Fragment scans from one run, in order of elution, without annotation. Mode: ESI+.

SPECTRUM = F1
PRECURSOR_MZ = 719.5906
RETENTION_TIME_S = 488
m/z	rel. int.
719.5803	100
578.5227	21
604.5369	15
184.0737	11
59.0636	6
185.0783	2
577.5056	1
602.5629	1
319.1870	1
577.5331	1
282.2939	1
702.5048	1
266.2618	1

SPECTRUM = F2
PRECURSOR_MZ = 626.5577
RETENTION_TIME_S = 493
m/z	rel. int.
591.5315	100
626.5656	26
339.2891	19
327.2895	19
325.2724	9
609.5461	7
341.3081	5

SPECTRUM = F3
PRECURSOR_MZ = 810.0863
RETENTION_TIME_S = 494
m/z	rel. int.
630.6256	100
668.5922	65
390.3082	59
630.6008	57
669.5956	51
184.0723	45
264.2677	43
792.6445	39
421.3691	37
792.7053	28
669.6177	28
750.5648	27
648.6185	25
417.3327	24
421.3274	23
389.3055	23
751.5034	23
792.6695	22
420.3139	22
632.6791	22
627.5392	19
418.3243	18

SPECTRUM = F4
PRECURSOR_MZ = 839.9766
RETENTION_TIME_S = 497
m/z	rel. int.
821.7018	100
659.6511	40
641.6402	13
264.2684	10
658.6478	6
265.2718	6
677.6608	6

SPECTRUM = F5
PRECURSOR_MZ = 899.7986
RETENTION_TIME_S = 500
m/z	rel. int.
899.7977	100
794.6827	56
812.6928	32
632.6310	20
264.2679	5
614.6219	5
841.7059	5
88.1136	4
650.6448	4

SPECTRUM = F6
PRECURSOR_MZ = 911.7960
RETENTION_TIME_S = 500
m/z	rel. int.
794.6854	100
911.7938	58
812.6922	50
632.6318	39
264.2681	12
614.6193	9
493.3755	8
492.3704	7
650.6454	6
851.6381	4

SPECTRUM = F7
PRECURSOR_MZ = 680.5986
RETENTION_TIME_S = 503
m/z	rel. int.
409.3306	100
575.5029	96
381.2984	61
407.3160	56
547.4681	40
383.3152	39
662.6457	17
663.4493	16
603.5276	10
607.3871	6
644.6359	5
435.3445	5
264.2655	4
551.3271	4
263.2369	3

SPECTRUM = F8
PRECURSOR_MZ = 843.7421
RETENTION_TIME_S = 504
m/z	rel. int.
184.0734	100
825.6987	60
185.0762	20
663.6462	19
645.6365	16
840.9686	6
264.2692	4
681.6666	3

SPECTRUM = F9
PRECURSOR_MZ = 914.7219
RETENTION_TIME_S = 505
m/z	rel. int.
856.6763	100
653.6636	9
184.0731	9
815.7144	8
652.6562	3

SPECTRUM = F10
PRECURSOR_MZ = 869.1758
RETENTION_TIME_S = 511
m/z	rel. int.
184.0733	100
866.6578	91
845.6798	82
844.6743	81
867.6591	80
869.1712	74
809.5880	15
808.5854	10
683.5925	8
807.5921	8
685.5889	8
833.5957	7
834.6005	7
684.5895	7
504.3414	6
710.6116	6
709.6072	5
185.0749	4
663.6122	3
125.0004	3

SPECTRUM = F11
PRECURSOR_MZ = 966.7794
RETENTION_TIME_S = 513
m/z	rel. int.
966.7847	100
308.2945	44
282.2790	34
561.5208	21
280.2664	21
587.5370	14
589.5586	11
700.5375	8
698.5247	4
310.3125	3
907.5888	3
589.5316	2
559.4981	2
726.5253	2
279.2578	2
870.6786	1
907.6271	1

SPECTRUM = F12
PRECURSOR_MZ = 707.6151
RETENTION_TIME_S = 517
m/z	rel. int.
602.5189	100
408.3179	58
410.3348	51
407.3150	45
409.3302	42
690.5723	17
574.4894	13
601.5172	12
184.0730	9
434.3363	8
412.3483	6
411.3473	5
263.2370	4
672.5610	3
573.4805	3

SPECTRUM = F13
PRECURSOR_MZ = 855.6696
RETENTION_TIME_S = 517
m/z	rel. int.
844.6752	100
855.6718	56
714.6438	19
184.0727	17
807.5831	14
683.5924	9
845.6779	7
661.6074	3

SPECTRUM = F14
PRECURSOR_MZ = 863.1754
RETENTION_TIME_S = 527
m/z	rel. int.
573.4842	100
827.7086	69
863.1661	52
547.4671	32
845.7203	21
858.6852	18
844.6732	17
845.6827	16
859.6920	15
184.0714	13
575.5014	10
571.4741	7
549.4941	5
809.7111	5
859.7355	4
574.4845	4
599.4992	4

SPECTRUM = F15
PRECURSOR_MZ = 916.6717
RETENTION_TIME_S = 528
m/z	rel. int.
916.6742	100
858.6918	97
857.6023	10
733.6069	9
184.0727	8

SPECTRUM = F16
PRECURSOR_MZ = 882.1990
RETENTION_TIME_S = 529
m/z	rel. int.
870.6871	100
871.6951	83
184.0731	29
822.6085	19
740.6590	19
698.6091	18
833.6013	13
867.6598	13
823.5658	9
834.5887	8
709.6124	7
844.6710	6
823.6044	5
866.6436	5
872.7087	5
710.5979	5
699.6265	5
146.9792	4
860.6158	4
845.6701	4
502.3178	4
741.6796	4

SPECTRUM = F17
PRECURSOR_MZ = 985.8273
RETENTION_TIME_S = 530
m/z	rel. int.
870.6924	100
968.8015	80
985.8187	65
282.2795	64
898.7222	43
589.5591	38
884.7030	30
561.5261	14
700.5228	14
897.7053	13
184.0713	13
872.6951	10
310.3130	10
845.6855	9
885.7170	7
689.6305	5
844.6822	5
872.6620	4
925.6514	4
830.6536	4
308.2922	4
571.5403	3

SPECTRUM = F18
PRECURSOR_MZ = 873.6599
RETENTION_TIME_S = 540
m/z	rel. int.
184.0722	100
185.0748	34
870.9196	26
124.9999	9
609.4651	5

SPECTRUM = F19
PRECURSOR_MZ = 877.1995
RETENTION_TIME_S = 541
m/z	rel. int.
873.7123	100
184.0730	96
872.7070	71
858.6898	56
859.6887	53
877.1918	50
185.0756	38
186.0777	33
874.7087	14
841.7137	8
697.6124	8
691.6512	8
835.6144	8
689.6337	7
690.6365	6
187.0819	6
821.6047	6
125.0005	5
822.6036	5
504.3388	5
712.6309	4

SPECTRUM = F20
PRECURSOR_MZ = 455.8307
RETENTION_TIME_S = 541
m/z	rel. int.
321.2093	100
455.8306	26
407.3188	21

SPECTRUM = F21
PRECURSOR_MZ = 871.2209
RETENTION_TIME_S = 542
m/z	rel. int.
184.0722	100
185.0757	5
869.6799	5
867.9090	4
124.9998	3
847.6949	3
868.6550	3

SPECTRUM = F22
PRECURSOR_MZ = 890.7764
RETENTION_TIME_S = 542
m/z	rel. int.
890.7723	100
855.7374	98
575.4987	56
873.7484	37
601.5190	32
573.4866	29
617.5075	18
591.4889	8
599.5017	7
593.5124	7
337.2774	6
603.5393	6
313.2767	5
577.5115	5
339.2847	3

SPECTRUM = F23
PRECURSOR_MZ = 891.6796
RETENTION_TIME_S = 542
m/z	rel. int.
891.6796	100
856.7394	11
590.4516	8
504.3403	8
874.7524	6
576.5036	5
872.7111	5
689.6439	5
602.5223	4
574.4894	3
575.4963	3
707.5000	3
851.5776	2
824.5413	2
573.4844	2
600.5051	2
888.8292	1
601.5222	1
838.7307	1
592.5101	1
873.7159	1
618.5099	1

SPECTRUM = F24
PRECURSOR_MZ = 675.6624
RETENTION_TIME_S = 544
m/z	rel. int.
640.6255	100
360.3520	16
675.6603	11

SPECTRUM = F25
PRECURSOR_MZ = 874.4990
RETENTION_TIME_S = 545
m/z	rel. int.
184.0728	100
185.0757	38
186.0773	14
871.9218	14
689.6406	8
124.9997	5

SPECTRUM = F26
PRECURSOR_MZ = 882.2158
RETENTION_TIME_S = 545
m/z	rel. int.
873.7102	100
872.7064	59
874.7111	55
184.0730	11

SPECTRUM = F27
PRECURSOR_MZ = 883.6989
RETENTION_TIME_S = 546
m/z	rel. int.
872.7072	100
883.6951	23
835.6150	13
873.7086	12
184.0731	11
711.6220	8

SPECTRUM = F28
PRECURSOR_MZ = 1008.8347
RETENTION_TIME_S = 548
m/z	rel. int.
990.8293	100
1008.8318	50
546.5231	12
564.5340	11
264.2681	5
592.5637	4

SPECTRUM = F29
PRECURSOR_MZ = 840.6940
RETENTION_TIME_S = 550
m/z	rel. int.
549.4875	100
551.5010	69
451.4133	49
699.6643	37
184.0736	36
655.5622	30
823.7348	28
579.5227	25
805.7242	19
567.4970	19
390.2773	18
421.3674	17
577.5208	15
781.5887	13
763.5002	13
578.5201	12
449.3951	11
550.4857	11
775.5301	10
553.5040	9
423.3830	8
523.4731	8

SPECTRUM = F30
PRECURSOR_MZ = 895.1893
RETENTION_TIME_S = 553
m/z	rel. int.
835.6147	100
711.6228	82
836.6181	52
712.6252	31
689.6399	25
895.1897	21
146.9814	10
690.6441	8
184.0724	4

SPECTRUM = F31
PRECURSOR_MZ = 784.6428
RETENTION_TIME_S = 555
m/z	rel. int.
784.6409	100
766.6573	37
184.0719	23
590.4488	22
604.6006	15
264.2696	10
504.3367	8
395.3516	6
601.5060	6
696.5846	5
725.4984	5
337.2453	5
390.2737	4
321.2109	3
643.6085	2
643.5807	2
504.3501	2
586.5974	2
636.5258	2
702.5966	2
586.5724	2
339.2833	2

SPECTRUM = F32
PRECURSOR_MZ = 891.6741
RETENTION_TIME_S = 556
m/z	rel. int.
891.6828	100
856.7447	57
602.5242	14
574.4899	11
592.4979	10
576.5056	10
604.5364	8
590.4540	8
504.3439	8
874.7581	8
578.5198	8
591.4964	8
601.5169	7
573.4861	7
600.5057	6
577.5167	5
575.5016	5
618.5135	4
603.5337	4
689.6382	4
707.4996	4
872.7088	4

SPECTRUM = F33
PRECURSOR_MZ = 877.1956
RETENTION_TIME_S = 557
m/z	rel. int.
184.0723	100
872.7050	75
873.7075	75
877.1932	50
858.6895	43
185.0743	35
859.6941	31
186.0774	30
874.7121	26
691.6466	17
690.6425	12
605.5159	11
577.4966	10
187.0822	8
504.3582	7
835.6057	6
822.6147	6
603.4860	6
718.6819	5
547.4747	5
575.5137	5
579.5099	4

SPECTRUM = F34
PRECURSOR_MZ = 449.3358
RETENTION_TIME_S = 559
m/z	rel. int.
449.3345	100
59.0632	70
321.2018	4
322.2191	3
102.1284	3

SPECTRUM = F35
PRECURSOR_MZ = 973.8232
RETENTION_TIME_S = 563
m/z	rel. int.
872.7063	100
973.8337	21
886.7230	12
184.0735	6
873.7112	3

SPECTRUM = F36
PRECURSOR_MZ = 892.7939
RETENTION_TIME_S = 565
m/z	rel. int.
892.7861	100
575.5024	96
857.7565	86
603.5340	74
601.5179	62
577.5172	61
875.7659	35
593.5072	13
573.4866	13
619.5235	12
833.6036	12
709.6086	8
839.7496	8
592.5013	7
618.5179	6
576.5044	5
605.5468	5
579.5261	4
597.4838	3
591.4959	3
621.5347	3
590.4590	3

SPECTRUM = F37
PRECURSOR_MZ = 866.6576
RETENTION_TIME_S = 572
m/z	rel. int.
571.4700	100
595.4697	63
849.6926	57
569.4536	33
573.4839	21
577.5168	20
597.4855	17
599.4982	11
807.5876	11
831.6788	8
593.5060	8
683.5904	7
261.2227	6
575.5035	4
601.5140	4
592.5011	4
547.4697	3

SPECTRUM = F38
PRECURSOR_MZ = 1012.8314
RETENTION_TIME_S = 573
m/z	rel. int.
1012.8353	100
313.2733	13
551.5009	11
427.3046	8
577.5168	8
612.5886	5
339.2878	5
401.2893	4
549.4850	3
594.5789	3
640.6226	2
409.2937	2
429.3170	2
994.8629	2
383.2784	1
265.2507	1
373.2719	1
569.5154	1
622.6120	1
391.2845	1
595.5246	1
239.2355	1

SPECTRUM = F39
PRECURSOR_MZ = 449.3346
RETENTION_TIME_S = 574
m/z	rel. int.
449.3389	100
59.0631	76
305.2488	3

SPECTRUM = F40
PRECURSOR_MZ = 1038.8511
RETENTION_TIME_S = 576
m/z	rel. int.
612.5906	100
1020.8736	88
594.5797	43
577.5165	32
640.6216	31
638.6074	30
620.5932	26
339.2895	15
427.3053	13
313.2742	13
622.6109	11
602.5842	9
1003.8629	5
595.5302	4
409.2965	4
592.5646	3
264.2671	3

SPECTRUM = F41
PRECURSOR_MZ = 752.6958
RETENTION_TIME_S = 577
m/z	rel. int.
479.4080	100
577.5157	71
453.3917	56
481.4235	49
507.4347	42
493.4222	37
535.4695	31
549.4861	28
563.5011	26
521.4536	17
467.4084	12
509.4544	11
709.5134	8
717.6580	7
495.4344	7
465.3957	6
750.2779	5
551.5020	5
361.2732	4
735.6528	3

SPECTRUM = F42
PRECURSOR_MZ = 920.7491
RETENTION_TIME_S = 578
m/z	rel. int.
603.5311	100
885.7875	30
903.7928	14
601.5133	11
605.5469	10
575.5013	10
621.5375	6
861.6292	4
737.6394	4
775.6603	4
577.5084	3
631.5540	3

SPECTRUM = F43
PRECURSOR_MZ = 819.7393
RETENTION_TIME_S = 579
m/z	rel. int.
548.4725	100
547.4659	66
522.4536	39
802.6881	39
521.4456	38
574.4849	31
520.4417	25
573.4790	22
576.4977	20
546.4557	18
602.5117	18
575.4916	16
523.4600	14
519.4335	14
601.5093	13
524.4641	10
761.5853	9
545.4495	9
549.4773	8
550.4826	7
572.4748	7
600.5045	6

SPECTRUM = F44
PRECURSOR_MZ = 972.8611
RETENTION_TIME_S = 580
m/z	rel. int.
972.8468	100
871.6839	17
873.7119	12
872.7050	11
885.7140	7
913.6746	5
912.6562	4
937.6957	4
789.6693	3
184.0690	3
100.1125	2
401.2846	2
928.6685	2
885.7471	2
913.6158	2
877.5964	2
870.7025	2
937.8605	1
670.4906	1
955.7844	1
847.5651	1
429.3199	1

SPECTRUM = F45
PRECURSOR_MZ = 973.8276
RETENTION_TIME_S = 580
m/z	rel. int.
886.7224	100
872.7053	75
973.8348	25
184.0728	10

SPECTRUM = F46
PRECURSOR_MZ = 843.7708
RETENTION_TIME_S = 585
m/z	rel. int.
826.6948	100
548.4725	86
572.4725	86
546.4569	77
598.4879	62
547.4684	49
545.4539	45
571.4688	42
574.4877	38
576.5034	32
600.5029	29
597.4846	26
602.5186	23
570.4554	21
573.4839	19
544.4410	17
808.6858	17
575.5000	15
599.5001	12
569.4520	10
550.4874	10
543.4385	9

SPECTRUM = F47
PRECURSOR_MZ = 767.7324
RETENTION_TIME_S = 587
m/z	rel. int.
494.4274	100
522.4585	94
496.4427	68
550.4889	64
578.5212	51
493.4241	44
521.4550	43
495.4395	37
468.4117	32
549.4863	25
524.4726	23
467.4083	21
577.5166	16
523.4712	11
552.5043	5
750.6670	5

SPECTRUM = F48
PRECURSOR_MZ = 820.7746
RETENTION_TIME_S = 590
m/z	rel. int.
549.4754	100
548.4728	95
547.4692	48
575.4926	44
574.4892	33
523.4614	33
522.4585	32
521.4499	25
803.7003	22
577.5081	16
520.4429	14
576.5046	12
573.4850	9
603.5243	7
519.4395	5
546.4573	5
602.5214	5
818.1048	4
785.6882	3
237.2212	3

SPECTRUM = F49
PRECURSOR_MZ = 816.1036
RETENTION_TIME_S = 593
m/z	rel. int.
184.0732	100
728.5502	11
797.6773	7
547.4721	6
185.0773	4
125.0049	4

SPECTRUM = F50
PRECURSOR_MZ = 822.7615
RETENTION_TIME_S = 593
m/z	rel. int.
550.4841	100
549.4772	89
551.4863	82
548.4746	58
577.5021	57
576.4960	57
523.4585	49
524.4637	46
522.4577	34
525.4659	28
575.4907	28
805.7057	20
547.4703	19
578.5134	14
521.4526	13
579.5181	13
574.4856	13
604.5250	8
605.5334	7
603.5184	6
804.7153	5
735.5659	5

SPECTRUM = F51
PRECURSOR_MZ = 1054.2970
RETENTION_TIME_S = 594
m/z	rel. int.
1054.2875	100
626.6389	12
355.0691	10
625.6234	9
652.6499	5
503.1045	5
281.0495	5
627.6342	5
607.6171	4
429.0905	4
609.6206	3
608.6115	3
1035.9269	3
653.6551	3
221.0846	3
1035.8998	2
624.6227	2
608.6451	2
651.6431	2
606.6211	2
429.0719	2
653.6238	2

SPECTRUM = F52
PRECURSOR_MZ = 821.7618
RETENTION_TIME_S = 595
m/z	rel. int.
550.4891	100
548.4730	67
549.4846	56
576.5034	43
547.4690	35
522.4586	24
575.4983	22
524.4716	17
521.4537	14
523.4640	14
804.7078	10
578.5157	7
577.5081	5
546.4565	3
574.4880	3

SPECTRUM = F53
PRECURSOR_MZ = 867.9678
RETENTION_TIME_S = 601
m/z	rel. int.
88.1133	100
89.1166	30
850.7509	28
684.6016	21
808.5778	17
579.5374	15
578.5064	9
865.0150	9
184.0774	8
596.4799	7
593.5122	7
565.7992	7
662.6216	6
570.4535	5
563.7949	5

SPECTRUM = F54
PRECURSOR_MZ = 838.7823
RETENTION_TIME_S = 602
m/z	rel. int.
838.7772	100
88.1125	22
550.4913	3
791.5510	3
551.5073	3
836.1130	2
184.0764	2
653.5512	2
551.4883	2
549.4808	2
779.5271	2
820.6825	1
655.5721	1
655.6046	1
565.5025	1
564.4688	1
264.2822	1
592.4965	1
524.4702	1
521.4436	1
779.5507	1
779.5803	1

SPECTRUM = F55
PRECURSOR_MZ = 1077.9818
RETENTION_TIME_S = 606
m/z	rel. int.
1059.9299	100
633.6357	15
632.6317	9
264.2681	5
615.6246	4

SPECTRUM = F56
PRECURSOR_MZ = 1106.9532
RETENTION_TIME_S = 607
m/z	rel. int.
1088.9369	100
1106.9579	49
644.6317	15
662.6427	11
1098.9215	4

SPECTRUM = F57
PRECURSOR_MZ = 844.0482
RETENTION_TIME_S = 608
m/z	rel. int.
184.0728	100
659.5768	10
573.4874	10
689.6287	7
573.4742	6
580.4218	5
547.4775	5
185.0753	4
603.5542	4
549.4922	4

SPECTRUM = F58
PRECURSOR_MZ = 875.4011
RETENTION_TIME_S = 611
m/z	rel. int.
577.5070	100
576.5026	92
575.4954	66
601.5076	65
600.5027	41
602.5154	38
857.7444	36
603.5234	36
578.5114	32
574.4875	26
858.7481	22
604.5257	13
599.4991	10
573.4823	7
579.5225	7
839.7355	4

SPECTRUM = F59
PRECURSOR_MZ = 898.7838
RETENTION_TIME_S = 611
m/z	rel. int.
601.5117	100
881.7496	91
898.7764	75
599.4965	72
603.5222	20
863.7415	16
263.2352	11
339.2876	8
895.9103	8
337.2720	8
603.1215	6
265.2510	5
261.2200	5
245.2249	4
602.9335	4
602.5455	4
627.5302	4
319.2617	4
525.4633	3

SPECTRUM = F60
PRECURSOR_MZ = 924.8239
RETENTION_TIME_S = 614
m/z	rel. int.
627.5322	100
907.7711	77
599.5010	54
625.5165	41
601.5162	33
578.5205	12
579.5244	11
629.5470	11
889.7596	8
577.5151	7
597.4860	6
651.5258	6
603.5322	6
921.8405	3

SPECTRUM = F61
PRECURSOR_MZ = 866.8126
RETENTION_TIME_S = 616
m/z	rel. int.
866.8077	100
88.1141	33
549.4861	2
575.5021	2
577.5179	2
807.5834	2
551.5033	2

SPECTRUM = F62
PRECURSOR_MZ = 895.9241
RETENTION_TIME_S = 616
m/z	rel. int.
88.1142	100
836.6208	38
89.1171	29
712.6238	22
116.1447	10
184.0736	9
878.7099	7
579.5118	6
578.5125	6
690.6356	5
892.8571	5

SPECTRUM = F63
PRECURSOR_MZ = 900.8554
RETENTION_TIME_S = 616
m/z	rel. int.
601.5153	100
603.5290	71
883.7673	49
602.5241	24
600.5056	20
599.5012	11
184.0742	10
605.5388	8
865.7565	7
604.5402	6
339.2896	5
897.9121	5
263.2372	5
265.2531	4
629.5476	3

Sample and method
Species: Mus musculus
Enos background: +/+
Material: sciatic nerve
Genotype: db/m
Health: control
Project: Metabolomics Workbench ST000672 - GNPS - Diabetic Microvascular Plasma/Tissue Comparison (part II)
